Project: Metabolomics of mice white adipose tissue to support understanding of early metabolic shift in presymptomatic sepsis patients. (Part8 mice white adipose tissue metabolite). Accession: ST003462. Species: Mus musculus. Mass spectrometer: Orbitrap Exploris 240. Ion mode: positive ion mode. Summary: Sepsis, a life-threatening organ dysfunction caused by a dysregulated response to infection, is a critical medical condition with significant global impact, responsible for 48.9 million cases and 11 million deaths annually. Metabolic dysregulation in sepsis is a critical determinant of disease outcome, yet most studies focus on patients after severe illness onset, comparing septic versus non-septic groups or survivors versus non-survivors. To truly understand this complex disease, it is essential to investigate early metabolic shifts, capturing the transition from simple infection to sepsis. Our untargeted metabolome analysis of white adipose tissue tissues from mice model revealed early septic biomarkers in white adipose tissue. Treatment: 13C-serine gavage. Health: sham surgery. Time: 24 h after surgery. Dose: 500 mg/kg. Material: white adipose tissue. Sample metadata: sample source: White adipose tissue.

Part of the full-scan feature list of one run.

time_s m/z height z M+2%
455 197.152 6.2e5 - -
455 181.071 2.7e5 - -
455 268.188 8.6e5 - -
455 236.162 5.2e5 - -
455 151.112 4.1e5 - -
456 347.170 1.0e6 - -
457 207.138 1.6e6 - -
457 203.128 1.5e6 - -
457 216.196 9.6e5 - -
457 225.110 5.9e5 - -
457 238.179 5.2e5 - -
457 185.117 4.5e5 - -
457 217.143 4.1e5 - -
458 181.122 1.0e6 - -
458 461.291 7.1e5 - -
458 831.210 4.8e5 - -
458 831.125 4.7e5 - -
458 236.907 3.6e5 - -
458 767.043 3.3e5 - -
458 834.530 3.2e5 - -
459 527.330 7.7e5 - -
459 505.317 7.7e5 - -
459 831.043 7.1e5 - -
459 549.343 6.5e5 - -
459 169.122 5.8e5 - -
459 209.115 3.2e5 - -
459 381.254 1.1e6 - -
459 906.683 6.2e5 - -
460 205.143 1.3e6 - -
460 223.133 7.4e5 - -
460 186.149 5.9e5 - -
460 187.133 3.9e5 - -
460 205.122 3.7e5 - -
460 311.183 2.6e5 - -
461 257.222 1.3e6 - -
461 315.134 7.1e5 - -
461 337.116 6.8e5 - -
461 241.141 5.8e5 - -
461 271.191 2.7e5 - -
461 384.296 1.6e6 1 -
461 367.269 1.2e6 - -
461 163.075 9.7e5 - -
461 153.127 4.1e5 - -
461 357.049 3.2e5 - -
461 201.148 3.1e5 - -
461 389.251 2.5e5 - -
461 381.298 2.2e5 - -
462 257.211 2.2e5 - -
462 195.138 2.2e5 - -
462 74.060 2.0e5 - -
463 235.169 3.0e5 - -
463 183.102 2.3e5 - -
463 227.164 2.0e5 - -
463 251.128 1.3e6 - -
463 217.122 9.2e5 - -
463 200.164 4.4e5 - -
464 233.117 1.3e6 - -
464 339.054 7.8e5 - -
465 378.212 1.3e6 - -
465 495.224 1.2e6 - -
465 304.175 7.2e5 - -
465 225.148 2.7e5 - -
465 242.211 9.7e5 - -
465 199.180 3.9e5 - -
465 246.222 3.0e5 - -
466 243.195 1.4e6 - -
466 298.178 1.3e6 - -
466 177.055 1.1e6 - -
466 227.212 8.4e5 - -
466 95.085 6.8e5 - -
466 97.101 4.6e5 - -
467 109.101 1.4e6 - -
467 382.837 2.8e5 - -
467 255.158 5.9e5 - -
467 241.178 5.8e5 - -
467 658.287 3.0e5 - -
467 123.080 2.6e5 - -
468 217.143 3.1e5 - -
469 195.138 3.8e5 - -
469 249.148 1.4e6 - -
469 235.133 9.6e5 - -
469 346.222 8.1e5 - -
469 191.164 6.2e5 - -
469 219.138 5.6e5 - -
469 90.977 3.7e5 - -
469 267.195 2.4e5 - -
469 269.174 2.2e5 - -
470 264.055 1.1e6 - -
470 207.032 8.1e5 - -
470 265.053 7.8e5 - -
470 239.059 5.5e5 - -
470 279.030 4.9e5 - -
470 215.164 4.7e5 - -
470 203.086 4.4e5 - -
470 304.894 4.1e5 - -
470 183.138 3.4e5 - -
470 130.159 2.9e5 - -
470 222.112 1.8e5 - -
471 170.154 7.6e5 - -
471 240.196 4.7e5 - -
